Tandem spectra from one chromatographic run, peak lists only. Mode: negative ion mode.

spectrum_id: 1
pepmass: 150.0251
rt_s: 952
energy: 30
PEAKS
60.8996:3%
72.0830:3%
78.9989:2%
92.9278:8%
94.9256:3%
103.0238:3%
104.0198:60%
105.0160:100%
130.0158:18%
131.0126:23%
//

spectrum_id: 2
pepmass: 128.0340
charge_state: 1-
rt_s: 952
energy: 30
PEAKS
53.9274:17%
87.8802:18%
106.1252:20%
128.0336:100%
//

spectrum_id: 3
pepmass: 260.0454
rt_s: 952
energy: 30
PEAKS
90.9323:2%
128.0238:5%
129.0202:53%
130.0156:100%
131.0125:24%
146.9377:2%
154.9919:2%
174.9976:3%
216.0389:8%
217.0333:25%
218.0314:9%
242.0350:7%
243.0310:12%
260.0432:8%
//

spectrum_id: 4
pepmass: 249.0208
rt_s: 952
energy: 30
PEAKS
103.0000:22%
112.9840:15%
136.9079:23%
174.0228:44%
175.0197:89%
183.9996:29%
188.9949:12%
202.0179:56%
203.0151:100%
204.9410:20%
209.0024:12%
218.0316:18%
219.0274:12%
228.9907:29%
//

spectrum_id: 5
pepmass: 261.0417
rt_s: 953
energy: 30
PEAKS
129.0201:24%
130.0156:100%
131.0125:60%
216.0393:2%
217.0335:16%
218.0315:24%
219.0273:3%
243.0312:10%
244.0263:9%
261.0403:10%
//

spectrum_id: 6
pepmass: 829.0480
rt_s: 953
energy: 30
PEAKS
544.9816:61%
564.9929:77%
584.9983:78%
604.9970:52%
645.0165:100%
648.9971:53%
665.0168:49%
669.0037:78%
709.0032:90%
729.0253:68%
749.0121:57%
769.0228:49%
789.0257:54%
809.0112:62%
//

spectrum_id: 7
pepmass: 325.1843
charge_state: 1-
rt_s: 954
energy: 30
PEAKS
94.0985:1%
136.9081:1%
146.9867:1%
244.9837:2%
264.9890:3%
284.9986:1%
304.9817:6%
325.1838:100%
//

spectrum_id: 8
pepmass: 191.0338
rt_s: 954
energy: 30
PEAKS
58.9933:3%
87.9240:5%
102.9475:100%
103.9183:5%
111.0076:2%
130.0156:2%
146.9377:37%
//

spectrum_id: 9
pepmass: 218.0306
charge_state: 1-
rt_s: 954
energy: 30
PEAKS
71.0448:1%
86.0086:3%
87.0054:7%
130.0156:1%
144.0318:1%
145.0288:1%
170.9862:1%
172.0278:6%
173.0226:6%
200.0199:3%
201.0164:1%
218.0315:100%
//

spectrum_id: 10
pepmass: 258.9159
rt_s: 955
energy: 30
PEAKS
102.9474:34%
128.0235:15%
129.0200:94%
130.0155:69%
131.0126:7%
145.9409:7%
146.9376:100%
154.9915:13%
174.9976:25%
190.9269:7%
195.0048:7%
216.0390:28%
217.0332:16%
242.0357:17%
//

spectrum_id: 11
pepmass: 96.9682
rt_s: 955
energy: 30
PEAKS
78.9576:100%
79.9559:3%
//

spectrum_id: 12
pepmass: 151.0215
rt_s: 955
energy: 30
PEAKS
71.8970:3%
92.9278:5%
94.9247:4%
104.0198:17%
105.0161:100%
111.0044:2%
130.0156:3%
131.0127:20%
//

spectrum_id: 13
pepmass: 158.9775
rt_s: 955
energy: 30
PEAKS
62.9875:2%
86.9923:5%
92.9941:3%
97.0647:3%
102.9873:13%
114.9877:22%
116.9277:2%
130.0155:44%
131.0125:100%
131.9837:9%
//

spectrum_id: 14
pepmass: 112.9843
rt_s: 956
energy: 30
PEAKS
50.9561:2%
66.9925:2%
68.9945:100%
112.9840:6%
//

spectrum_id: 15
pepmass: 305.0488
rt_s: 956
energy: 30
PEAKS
130.0156:14%
131.0126:10%
173.0273:39%
174.0226:100%
175.0197:45%
234.1852:33%
243.0314:9%
244.0263:9%
261.0407:12%
262.0395:14%
264.9868:10%
286.0417:12%
287.0402:45%
288.0344:37%
//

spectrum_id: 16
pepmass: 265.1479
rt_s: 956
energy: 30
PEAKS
68.9944:2%
96.9586:15%
102.9999:5%
112.9840:4%
131.0126:5%
133.0167:4%
175.0200:4%
216.9880:2%
219.0276:5%
224.9977:1%
235.0235:1%
244.9845:3%
247.0215:4%
265.1486:100%
//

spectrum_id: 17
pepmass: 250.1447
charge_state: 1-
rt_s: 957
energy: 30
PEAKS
138.9065:1%
160.9510:1%
175.0198:2%
179.1068:1%
182.9884:1%
203.0154:2%
204.0206:1%
204.9413:1%
218.0316:1%
219.0274:1%
230.9855:1%
232.0476:2%
233.0437:1%
250.1447:100%
//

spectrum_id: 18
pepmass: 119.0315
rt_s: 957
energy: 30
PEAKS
53.4080:100%
59.1707:85%
63.4975:88%
82.9299:79%
90.8542:74%
94.1323:77%
104.3052:86%
//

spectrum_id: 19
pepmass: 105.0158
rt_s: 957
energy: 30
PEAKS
50.3252:38%
65.4159:40%
67.6543:42%
71.0176:100%
74.8993:43%
75.0027:41%
97.7229:73%
//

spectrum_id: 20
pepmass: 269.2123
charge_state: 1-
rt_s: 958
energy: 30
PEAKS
164.9961:1%
182.9860:1%
185.0029:1%
204.9886:1%
209.0024:1%
220.9836:1%
225.2220:1%
228.9890:2%
248.9966:2%
269.2120:100%
//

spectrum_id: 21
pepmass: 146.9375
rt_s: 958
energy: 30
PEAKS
56.0308:11%
68.9939:12%
87.9240:46%
90.9315:18%
102.9476:100%
//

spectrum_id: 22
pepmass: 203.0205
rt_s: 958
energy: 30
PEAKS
129.0202:7%
130.0157:18%
157.0138:32%
158.0112:100%
159.9545:5%
182.9860:3%
//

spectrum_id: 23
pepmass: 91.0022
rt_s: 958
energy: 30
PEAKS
50.9161:84%
55.0130:89%
61.9230:100%
67.0821:90%
81.0451:88%
//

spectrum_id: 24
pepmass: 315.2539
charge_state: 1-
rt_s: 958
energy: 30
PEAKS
59.0122:4%
91.0204:1%
112.9840:1%
123.8933:1%
191.0121:1%
228.9874:1%
241.8106:1%
255.2306:1%
266.9845:2%
269.2132:6%
294.9828:3%
297.2441:5%
308.9437:1%
315.2552:100%
//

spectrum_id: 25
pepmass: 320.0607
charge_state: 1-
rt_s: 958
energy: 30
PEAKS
131.0126:33%
174.0225:91%
175.0201:100%
188.0397:52%
189.0345:65%
214.9918:17%
260.9964:16%
276.0557:19%
281.0024:19%
288.0362:46%
289.0294:17%
301.0529:34%
302.0519:73%
303.0445:26%
//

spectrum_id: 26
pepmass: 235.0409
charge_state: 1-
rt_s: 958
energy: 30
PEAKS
89.0036:11%
102.0039:16%
103.0000:100%
131.0126:6%
170.9862:7%
174.0226:9%
188.0396:17%
189.0343:25%
194.9867:12%
214.9945:25%
217.0332:21%
218.0317:37%
233.1551:8%
235.0440:10%
//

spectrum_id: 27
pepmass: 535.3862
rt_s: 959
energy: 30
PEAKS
94.9791:15%
489.3806:100%
490.3892:18%
514.9775:12%
//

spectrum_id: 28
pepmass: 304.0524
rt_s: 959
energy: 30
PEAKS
130.0156:18%
145.0288:9%
172.0301:15%
173.0273:96%
174.0225:100%
175.0198:15%
216.9880:11%
234.1848:33%
243.0314:16%
244.9837:13%
261.0396:21%
264.9890:19%
286.0419:37%
287.0403:66%
//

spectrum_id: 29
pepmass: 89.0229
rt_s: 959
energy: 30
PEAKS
53.1314:10%
71.0909:9%
71.4361:24%
73.2355:10%
89.0226:100%
//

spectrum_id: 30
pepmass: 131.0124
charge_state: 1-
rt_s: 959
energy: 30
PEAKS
93.0579:45%
111.0333:45%
114.1133:60%
115.9197:100%
131.0126:60%
//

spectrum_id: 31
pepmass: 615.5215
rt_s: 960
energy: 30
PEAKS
154.9462:83%
156.9429:53%
172.8764:40%
183.1858:33%
474.6678:43%
494.9947:40%
514.9886:100%
534.9847:69%
554.9883:54%
//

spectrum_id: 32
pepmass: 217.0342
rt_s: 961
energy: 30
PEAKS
86.0087:6%
87.0052:4%
99.9246:1%
111.0066:1%
115.9196:1%
143.0352:1%
144.0321:3%
152.9963:1%
171.0310:3%
172.0277:8%
197.0011:1%
199.0231:2%
200.0196:3%
217.0335:100%
//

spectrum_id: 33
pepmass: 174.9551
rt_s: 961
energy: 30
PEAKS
118.9652:9%
146.9596:100%
154.9918:5%
160.9764:9%
174.9560:12%
//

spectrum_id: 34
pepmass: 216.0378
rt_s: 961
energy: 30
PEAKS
51.9318:1%
85.0127:3%
86.0087:11%
87.0054:3%
133.0094:2%
143.0352:3%
152.9963:3%
158.0263:1%
171.0306:9%
197.0011:4%
199.0229:6%
216.0390:100%
//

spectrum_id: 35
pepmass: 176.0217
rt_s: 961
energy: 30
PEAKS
92.9946:19%
113.0006:20%
118.9648:14%
130.0156:7%
131.0117:9%
144.0318:4%
145.0288:2%
146.0112:2%
146.9594:100%
147.9634:6%
148.9655:3%
160.9762:8%
176.0211:11%
//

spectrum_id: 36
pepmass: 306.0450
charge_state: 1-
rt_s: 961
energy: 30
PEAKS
130.0154:15%
131.0123:17%
173.0274:10%
174.0225:86%
175.0196:100%
234.1850:19%
244.0266:12%
261.0403:7%
262.0381:16%
263.0343:9%
266.9879:14%
287.0394:22%
288.0341:71%
289.0288:20%
//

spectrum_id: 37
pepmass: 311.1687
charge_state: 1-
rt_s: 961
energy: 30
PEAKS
136.9081:1%
174.9561:2%
183.0119:1%
204.9886:1%
249.2204:1%
264.1563:1%
267.2330:1%
290.9875:3%
293.2126:6%
294.2154:1%
311.1703:100%
//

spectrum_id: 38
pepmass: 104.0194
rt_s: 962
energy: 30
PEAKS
70.9115:100%
87.9185:37%
//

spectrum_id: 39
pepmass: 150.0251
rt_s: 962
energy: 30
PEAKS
78.9989:3%
90.9315:3%
92.9278:8%
103.0228:2%
104.0198:54%
105.0161:100%
130.0156:14%
131.0125:24%
//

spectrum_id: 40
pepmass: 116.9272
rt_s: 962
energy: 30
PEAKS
73.0279:5%
98.1052:3%
99.9244:15%
116.9277:100%
//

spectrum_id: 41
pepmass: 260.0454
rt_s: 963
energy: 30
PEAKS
90.9323:2%
128.0239:4%
129.0202:55%
130.0156:100%
131.0126:23%
146.9378:3%
174.9978:2%
216.0392:8%
217.0333:30%
218.0314:10%
242.0350:7%
243.0313:14%
260.0473:8%
//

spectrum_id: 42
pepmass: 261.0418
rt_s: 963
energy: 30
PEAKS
129.0202:25%
130.0157:100%
131.0126:58%
217.0335:18%
218.0317:26%
219.0275:3%
243.0315:10%
244.0263:8%
261.0405:12%
//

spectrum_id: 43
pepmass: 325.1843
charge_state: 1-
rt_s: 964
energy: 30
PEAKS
50.9172:1%
61.9188:1%
78.8938:1%
136.9081:2%
244.9837:2%
264.9890:3%
304.9815:6%
305.9931:1%
316.8862:1%
323.0750:1%
325.1838:100%
//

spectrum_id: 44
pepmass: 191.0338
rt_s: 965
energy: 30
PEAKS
58.9933:4%
87.9240:5%
102.9475:100%
103.9192:5%
111.0077:3%
130.0156:2%
146.9377:36%
//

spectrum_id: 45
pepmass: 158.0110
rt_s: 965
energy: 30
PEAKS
86.9923:5%
92.9941:6%
97.0647:5%
102.9869:17%
113.0592:4%
114.9876:29%
129.0202:9%
130.0156:100%
131.0125:98%
141.0554:3%
144.9990:4%
148.0266:3%
149.0241:3%
158.0112:29%
//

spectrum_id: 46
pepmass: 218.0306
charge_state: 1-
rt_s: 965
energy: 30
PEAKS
71.0465:1%
86.0088:3%
87.0053:6%
144.0317:2%
145.0272:1%
172.0279:5%
173.0231:6%
199.0228:1%
200.0204:2%
201.0164:1%
218.0316:100%
//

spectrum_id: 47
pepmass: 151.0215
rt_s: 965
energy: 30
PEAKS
72.0609:2%
92.9277:10%
104.0190:14%
105.0161:100%
122.9504:3%
130.0156:3%
131.0127:17%
//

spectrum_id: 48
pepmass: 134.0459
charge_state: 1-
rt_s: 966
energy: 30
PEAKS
92.0236:9%
93.0009:5%
107.0352:13%
134.0458:100%
//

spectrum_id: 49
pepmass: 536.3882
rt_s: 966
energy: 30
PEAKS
94.8774:12%
94.9791:29%
207.8721:12%
293.0226:12%
352.9838:21%
372.9872:14%
456.9826:14%
476.9814:17%
489.3813:100%
490.3788:76%
491.3795:21%
496.9854:25%
522.9841:12%
//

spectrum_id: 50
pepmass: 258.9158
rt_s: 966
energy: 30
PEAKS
102.9474:40%
128.0236:19%
129.0189:85%
130.0157:68%
131.0126:8%
146.9378:100%
154.9921:16%
174.9982:31%
190.9269:6%
195.0048:6%
216.0391:22%
217.0332:13%
238.9929:8%
242.0353:14%
//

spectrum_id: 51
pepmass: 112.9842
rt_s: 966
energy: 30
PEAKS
68.9944:100%
71.1939:3%
80.3418:2%
81.4062:2%
112.9840:6%
//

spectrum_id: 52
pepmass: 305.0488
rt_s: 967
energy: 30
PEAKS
130.0158:19%
131.0126:12%
173.0277:42%
174.0226:100%
175.0196:52%
234.1854:27%
243.0314:9%
244.9822:12%
261.0404:11%
262.0388:13%
264.9887:11%
286.0420:10%
287.0405:55%
288.0347:50%
//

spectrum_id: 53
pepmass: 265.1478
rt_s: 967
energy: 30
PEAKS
68.9944:3%
96.9586:17%
103.0002:4%
112.9841:6%
131.0128:4%
133.0167:4%
175.0197:4%
218.0194:2%
219.0274:3%
221.0303:2%
235.0235:2%
244.9837:3%
247.0223:5%
265.1486:100%
//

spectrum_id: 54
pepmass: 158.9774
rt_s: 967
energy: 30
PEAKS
70.9971:2%
86.9923:5%
92.9941:4%
97.0647:3%
102.9870:10%
104.0199:2%
105.0161:4%
113.0011:2%
114.9877:20%
116.9277:4%
130.0158:41%
131.0128:100%
131.9838:7%
144.9974:3%
//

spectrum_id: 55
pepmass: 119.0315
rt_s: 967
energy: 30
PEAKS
54.3343:52%
55.2132:48%
60.6462:46%
71.6277:100%
//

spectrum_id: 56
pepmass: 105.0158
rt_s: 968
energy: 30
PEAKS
80.8813:91%
89.9153:94%
97.0873:89%
105.0161:100%
//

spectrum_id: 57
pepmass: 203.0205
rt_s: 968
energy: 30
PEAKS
129.0201:6%
130.0156:18%
157.0137:31%
158.0112:100%
159.9546:4%
182.9860:2%
//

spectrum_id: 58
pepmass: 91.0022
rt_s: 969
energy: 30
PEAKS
70.6112:100%
70.8787:39%
78.6596:43%
80.8793:39%
//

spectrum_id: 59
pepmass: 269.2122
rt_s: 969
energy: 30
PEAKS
88.0391:3%
113.0592:1%
145.0255:1%
164.9961:4%
174.9780:1%
182.9860:3%
185.0029:3%
186.2117:1%
209.0024:3%
220.9836:2%
225.1867:4%
228.9908:7%
248.9994:7%
269.2121:100%
//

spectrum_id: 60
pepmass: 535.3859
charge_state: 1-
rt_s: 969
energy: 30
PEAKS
54.9430:5%
72.9871:6%
94.9791:16%
121.8637:6%
145.0554:6%
305.0004:7%
390.9814:7%
406.8550:6%
454.9785:9%
489.3814:100%
490.3788:23%
514.9775:10%
516.7779:7%
//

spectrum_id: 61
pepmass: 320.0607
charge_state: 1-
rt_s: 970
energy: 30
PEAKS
130.0156:23%
131.0126:37%
174.0223:87%
175.0195:86%
188.0394:66%
189.0339:53%
214.9948:21%
248.1936:31%
254.9833:18%
276.0557:24%
288.0346:39%
301.0529:32%
302.0509:100%
303.0495:26%
//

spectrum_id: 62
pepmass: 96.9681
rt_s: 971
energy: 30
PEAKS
78.9576:100%
79.9559:3%
//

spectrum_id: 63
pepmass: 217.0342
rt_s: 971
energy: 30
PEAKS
85.0120:1%
86.0087:6%
87.0053:6%
99.9246:1%
113.0022:1%
130.0156:1%
143.0352:1%
144.0314:2%
171.0308:3%
172.0255:10%
197.0011:1%
199.0235:3%
200.0195:2%
217.0335:100%
//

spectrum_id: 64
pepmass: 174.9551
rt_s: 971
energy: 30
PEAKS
118.9651:7%
146.9596:100%
154.9916:5%
160.9761:10%
174.9561:12%
//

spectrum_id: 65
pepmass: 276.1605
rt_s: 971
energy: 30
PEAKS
129.0202:2%
130.0157:40%
131.0127:59%
144.0319:19%
145.0272:27%
192.9882:5%
204.1754:2%
231.0480:3%
232.0480:16%
233.0434:9%
234.1849:11%
244.0259:3%
258.0424:5%
276.1601:100%
//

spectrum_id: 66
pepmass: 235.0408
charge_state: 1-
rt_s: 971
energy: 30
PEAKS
89.0036:18%
102.0039:17%
103.0001:100%
131.0126:8%
151.0003:7%
170.9862:8%
174.0226:8%
188.0399:9%
189.0345:24%
194.9867:12%
214.9921:22%
217.0339:28%
218.0292:28%
235.0406:12%
//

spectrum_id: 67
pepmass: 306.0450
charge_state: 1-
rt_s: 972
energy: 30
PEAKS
130.0155:13%
131.0125:19%
173.0271:12%
174.0226:96%
175.0196:100%
234.1849:12%
244.0257:12%
245.0237:5%
262.0383:18%
263.0359:7%
266.9832:12%
287.0395:22%
288.0346:66%
289.0284:23%
//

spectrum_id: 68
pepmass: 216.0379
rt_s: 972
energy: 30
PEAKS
67.9593:2%
85.0127:3%
86.0089:11%
87.0046:4%
133.0094:3%
143.0352:4%
152.9945:3%
170.0337:2%
171.0307:11%
182.9180:1%
197.0011:3%
198.0279:3%
199.0227:8%
216.0390:100%
//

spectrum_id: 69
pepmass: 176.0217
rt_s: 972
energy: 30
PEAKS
92.9941:15%
113.0002:20%
115.0193:3%
118.9651:10%
130.0156:5%
131.0126:8%
144.0301:3%
145.0288:3%
146.9598:100%
147.9634:9%
154.9919:5%
156.9895:3%
160.9762:8%
176.0211:9%
//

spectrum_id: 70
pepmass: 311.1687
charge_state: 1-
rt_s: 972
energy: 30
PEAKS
72.0389:1%
94.9940:1%
112.9851:1%
123.0047:1%
162.9982:1%
174.9539:3%
204.9886:2%
250.9949:1%
271.0016:1%
285.1493:1%
290.9828:2%
293.2130:2%
311.1703:100%
//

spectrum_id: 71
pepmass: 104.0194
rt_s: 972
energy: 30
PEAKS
70.9138:100%
73.3981:52%
85.1668:52%
//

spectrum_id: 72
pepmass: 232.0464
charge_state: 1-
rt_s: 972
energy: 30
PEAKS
86.0087:2%
87.0051:4%
99.9246:2%
101.0202:3%
102.0039:4%
103.0000:2%
115.9196:1%
116.9277:1%
130.0156:1%
144.9229:1%
187.0436:1%
192.9929:1%
212.9965:1%
232.0481:100%
//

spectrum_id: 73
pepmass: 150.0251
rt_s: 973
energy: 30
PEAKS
78.9982:3%
92.9278:8%
94.9247:3%
97.8945:2%
104.0189:55%
105.0162:100%
130.0155:15%
131.0125:24%
//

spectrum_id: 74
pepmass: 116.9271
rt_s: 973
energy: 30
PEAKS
73.0279:6%
99.9245:17%
102.1222:3%
116.9277:100%
//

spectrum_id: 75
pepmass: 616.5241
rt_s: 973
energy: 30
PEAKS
70.3888:100%
70.7854:24%
76.3508:26%
83.8093:22%
106.9523:24%
159.8010:26%
//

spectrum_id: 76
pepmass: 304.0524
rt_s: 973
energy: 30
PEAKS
130.0156:20%
145.0288:10%
172.0301:10%
173.0273:97%
174.0226:100%
175.0198:16%
220.9836:14%
234.1850:13%
243.0314:9%
244.9837:18%
261.0403:13%
264.9890:15%
286.0425:50%
287.0405:58%
//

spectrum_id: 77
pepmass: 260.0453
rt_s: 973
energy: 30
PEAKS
90.9325:3%
128.0240:4%
129.0201:56%
130.0156:100%
131.0126:25%
146.9375:3%
154.9919:2%
174.9978:2%
216.0392:9%
217.0334:26%
218.0314:11%
242.0355:8%
243.0311:12%
260.0468:9%
//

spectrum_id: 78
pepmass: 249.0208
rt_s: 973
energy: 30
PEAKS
103.0001:18%
112.9842:21%
136.9081:17%
174.0229:39%
175.0197:78%
184.0004:22%
202.0182:49%
203.0154:100%
204.9413:8%
209.0024:9%
218.0316:13%
219.0274:11%
221.0272:12%
228.9874:26%
//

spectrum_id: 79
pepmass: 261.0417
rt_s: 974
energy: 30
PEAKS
129.0201:25%
130.0155:100%
131.0125:58%
216.0365:3%
217.0333:17%
218.0313:25%
219.0270:4%
243.0313:10%
244.0262:8%
261.0402:11%
//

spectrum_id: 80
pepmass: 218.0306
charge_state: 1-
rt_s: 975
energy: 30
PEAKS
86.0086:3%
87.0053:6%
144.0320:2%
145.0272:1%
171.0307:1%
172.0258:6%
173.0228:7%
198.9989:1%
200.0205:2%
201.0164:1%
218.0315:100%
//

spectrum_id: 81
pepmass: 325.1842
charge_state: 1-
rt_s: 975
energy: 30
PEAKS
124.9398:1%
126.8625:1%
136.9096:1%
146.9377:1%
176.9953:1%
202.9057:1%
216.9880:1%
244.9837:2%
264.0138:1%
264.9890:3%
284.9941:1%
304.9821:5%
305.7039:1%
325.1838:100%
//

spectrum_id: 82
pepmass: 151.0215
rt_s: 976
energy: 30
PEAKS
71.9178:4%
92.9269:7%
94.9247:4%
104.0198:16%
105.0161:100%
130.0156:5%
131.0125:13%
151.0197:3%
//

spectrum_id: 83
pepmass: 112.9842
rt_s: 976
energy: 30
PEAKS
55.2806:2%
68.9945:100%
70.6867:4%
97.7165:3%
112.9840:5%
//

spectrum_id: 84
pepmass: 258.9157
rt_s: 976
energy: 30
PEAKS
69.9146:12%
102.9474:34%
128.0239:20%
129.0188:85%
130.0157:63%
131.0126:8%
145.9409:7%
146.9377:100%
154.9922:13%
174.9979:31%
190.9269:7%
216.0390:21%
217.0334:17%
242.0355:15%
//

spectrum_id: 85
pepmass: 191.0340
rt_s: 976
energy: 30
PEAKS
58.9933:4%
87.9240:6%
102.9475:100%
103.9192:5%
111.0079:2%
130.0156:3%
146.9376:35%
170.9860:2%
//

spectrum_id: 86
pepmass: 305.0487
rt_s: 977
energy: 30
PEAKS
130.0154:15%
131.0128:11%
173.0272:39%
174.0225:100%
175.0196:46%
234.1845:13%
244.0266:10%
244.9837:9%
261.0403:9%
262.0393:15%
264.9873:13%
286.0413:11%
287.0403:45%
288.0343:37%
//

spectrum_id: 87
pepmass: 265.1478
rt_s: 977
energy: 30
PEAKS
96.9586:16%
102.9999:1%
112.9840:1%
131.0126:1%
133.0167:1%
175.0194:1%
219.0278:1%
244.9836:1%
247.0221:1%
265.1486:100%
//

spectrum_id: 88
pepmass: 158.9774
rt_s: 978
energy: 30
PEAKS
57.0330:2%
68.9944:2%
86.9923:6%
92.9941:3%
97.0647:3%
102.9871:11%
113.0011:3%
114.9878:17%
116.9265:3%
130.0157:48%
131.0126:100%
131.9838:5%
144.9974:3%
149.0241:3%
//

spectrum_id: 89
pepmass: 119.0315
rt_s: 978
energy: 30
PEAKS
71.4378:100%
90.2388:39%
119.0340:52%
//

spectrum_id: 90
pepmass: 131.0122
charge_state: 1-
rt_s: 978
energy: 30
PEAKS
72.8772:55%
87.0439:72%
115.9197:100%
//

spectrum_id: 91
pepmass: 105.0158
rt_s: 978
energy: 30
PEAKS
71.0198:100%
76.3647:33%
78.0950:31%
96.4580:35%
97.7220:35%
//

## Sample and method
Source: Homo sapiens
Mass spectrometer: Agilent 6545 QTOF
Strain: MDA-MB-231
Material: breast cancer cells
Extract: 80% methanol
Genotype: control (empty vector)
This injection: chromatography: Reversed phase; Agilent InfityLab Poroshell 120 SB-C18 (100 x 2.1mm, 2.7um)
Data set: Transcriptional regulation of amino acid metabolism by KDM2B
